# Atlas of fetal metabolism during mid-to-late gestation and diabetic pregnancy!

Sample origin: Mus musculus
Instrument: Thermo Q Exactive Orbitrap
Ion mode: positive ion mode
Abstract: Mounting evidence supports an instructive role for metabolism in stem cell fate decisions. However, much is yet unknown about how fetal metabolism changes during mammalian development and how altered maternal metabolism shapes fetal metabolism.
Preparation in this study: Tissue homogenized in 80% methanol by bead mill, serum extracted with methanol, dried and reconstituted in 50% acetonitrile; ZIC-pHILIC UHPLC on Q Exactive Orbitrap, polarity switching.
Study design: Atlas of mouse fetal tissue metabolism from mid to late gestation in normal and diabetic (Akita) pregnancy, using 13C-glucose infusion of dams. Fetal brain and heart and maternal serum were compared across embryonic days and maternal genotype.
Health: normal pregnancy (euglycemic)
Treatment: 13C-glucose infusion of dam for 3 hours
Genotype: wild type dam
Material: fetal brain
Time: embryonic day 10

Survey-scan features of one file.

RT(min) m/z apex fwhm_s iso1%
5.00 228.035 2.5e4 16 -
5.00 434.038 2.1e4 144 -
5.06 118.070 2.2e5 29 -
5.06 227.079 2.2e5 19 -
5.06 118.095 1.6e5 38 -
5.06 176.128 9.4e4 61 -
5.06 243.053 7.3e4 16 -
5.06 212.015 6.8e4 35 -
5.06 155.045 6.6e4 42 -
5.06 235.080 6.3e4 179 -
5.06 144.081 4.6e4 29 -
5.06 150.034 4.4e4 19 -
5.06 170.042 3.8e4 26 -
5.06 150.071 2.2e4 19 -
5.06 202.090 1.6e4 22 -
5.11 118.104 1.6e5 16 -
5.11 150.107 1.4e5 22 -
5.11 146.060 8.0e4 25 -
5.11 217.118 6.4e4 45 -
5.11 409.186 6.4e4 16 -
5.11 251.196 4.1e4 19 -
5.11 227.063 3.9e4 25 -
5.11 190.050 2.6e4 57 -
5.11 214.126 2.4e4 77 -
5.11 205.086 2.1e4 45 -
5.11 212.116 2.0e4 13 -
5.11 180.159 1.9e4 45 -
5.11 205.175 1.9e4 16 -
5.11 376.341 1.8e4 32 -
5.16 116.107 8.6e4 29 -
5.16 150.039 7.6e4 22 -
5.16 141.029 7.3e4 29 -
5.16 119.016 6.6e4 29 -
5.16 136.042 6.0e4 22 -
5.16 159.091 3.6e4 26 -
5.16 102.055 3.3e4 19 -
5.16 212.122 3.3e4 35 -
5.16 375.201 3.1e4 16 -
5.16 170.060 3.0e4 16 -
5.16 308.159 3.0e4 13 -
